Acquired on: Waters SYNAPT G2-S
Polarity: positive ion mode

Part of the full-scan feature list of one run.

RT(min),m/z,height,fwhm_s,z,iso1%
0.37,141.071,2.6e2,16,-,-
0.84,184.108,1.5e3,24,-,-
0.84,186.077,1.4e3,13,-,-
0.84,114.092,1.4e3,13,-,-
0.84,159.078,1.2e3,17,-,-
0.84,188.092,1.1e3,25,-,-
0.84,156.103,1.1e3,20,-,-
0.84,200.129,1.1e3,13,-,-
0.84,147.078,8.7e2,13,-,-
0.98,173.962,1.6e3,16,-,-
0.98,356.948,1.1e3,20,-,-
0.98,199.961,9.8e2,16,-,-
0.98,145.967,9.3e2,16,-,-
0.98,349.139,8.8e2,16,-,-
0.98,242.983,6.8e2,16,-,-
0.98,354.128,6.2e2,20,-,-
0.98,332.113,5.4e2,20,-,-
0.98,219.967,5.0e2,16,-,-
0.98,157.966,4.3e2,33,-,-
1.04,353.084,1.6e3,28,-,-
1.04,224.066,1.1e3,16,-,-
1.04,230.081,1.0e3,16,-,-
1.04,224.053,6.8e2,16,-,-
1.04,155.951,6.0e2,16,-,-
1.04,131.951,5.1e2,33,-,-
1.10,100.076,1.5e3,28,-,-
1.10,230.012,1.5e3,15,-,-
1.10,181.098,1.3e3,31,-,-
1.10,124.992,8.5e2,20,-,-
1.10,168.981,7.0e2,20,-,-
1.10,168.030,6.1e2,23,-,-
1.10,273.976,5.8e2,15,-,-
1.10,182.118,3.7e2,23,-,-
1.10,235.080,3.2e2,28,-,-
1.18,116.107,1.4e3,16,-,-
1.18,194.043,1.1e3,16,-,-
1.18,211.107,8.4e2,23,-,-
1.18,230.103,8.4e2,40,-,-
1.18,341.029,3.6e2,28,-,-
1.18,110.976,2.6e2,24,-,-
1.23,198.074,1.5e3,16,-,-
1.23,191.037,1.2e3,24,-,-
1.23,288.120,7.9e2,23,-,-
1.23,442.106,7.9e2,16,-,-
1.23,213.124,7.7e2,24,-,-
1.23,280.093,6.6e2,28,-,-
1.23,236.017,6.5e2,16,-,-
1.23,281.074,6.1e2,16,-,-
1.23,163.087,5.8e2,16,-,-
1.23,153.912,4.3e2,40,-,-
1.23,112.956,4.0e2,39,-,-
1.23,282.221,3.2e2,33,-,-
1.31,115.966,4.8e2,39,-,-
1.31,130.967,4.7e2,36,-,-
1.31,268.908,4.6e2,28,-,-
1.31,191.942,4.6e2,31,-,-
1.31,213.087,4.4e2,21,-,-
1.31,209.940,4.3e2,33,-,-
1.31,194.939,3.9e2,20,-,-
1.31,414.267,3.2e2,20,-,-
1.31,406.097,3.2e2,24,-,-
1.31,118.921,3.0e2,24,-,-
1.31,356.172,2.3e2,20,-,-
1.37,268.105,1.5e3,16,-,-
1.37,156.139,1.4e3,12,-,-
1.37,185.093,1.3e3,28,-,-
1.37,190.016,1.0e3,33,-,-
1.37,185.043,8.1e2,28,-,-
1.37,172.039,7.0e2,31,-,-
1.37,215.972,6.7e2,23,-,-
1.37,368.062,6.2e2,16,-,-
1.37,222.038,5.5e2,16,-,-
1.37,282.042,5.0e2,15,-,-
1.37,177.958,4.8e2,48,-,-
1.37,142.967,4.0e2,28,-,-
1.37,187.127,3.7e2,28,-,-
1.37,384.187,3.2e2,15,-,-
1.37,158.961,2.7e2,28,-,-
1.37,110.010,2.6e2,23,-,-
1.45,143.082,1.3e3,15,-,-
1.45,108.045,1.3e3,15,-,-
1.45,143.002,5.3e2,12,-,-
1.45,236.940,5.0e2,28,-,-
1.45,209.929,4.9e2,20,-,-
1.45,169.049,4.5e2,28,-,-
1.45,122.060,4.3e2,24,-,-
1.45,123.056,2.7e2,23,-,-
1.50,148.040,1.2e3,48,-,-
1.50,243.025,9.7e2,24,-,-
1.50,413.266,9.6e2,48,-,-
1.50,186.057,7.5e2,20,-,-
1.50,192.949,2.8e2,23,-,-
1.56,254.047,1.5e3,20,-,-
1.56,365.043,9.8e2,24,-,-
1.56,141.959,9.1e2,44,-,-
1.56,190.934,7.7e2,41,-,-
1.56,144.992,7.6e2,28,-,-
1.56,151.923,6.7e2,36,-,-
1.56,243.042,6.2e2,28,-,-
1.56,218.928,5.7e2,36,-,-
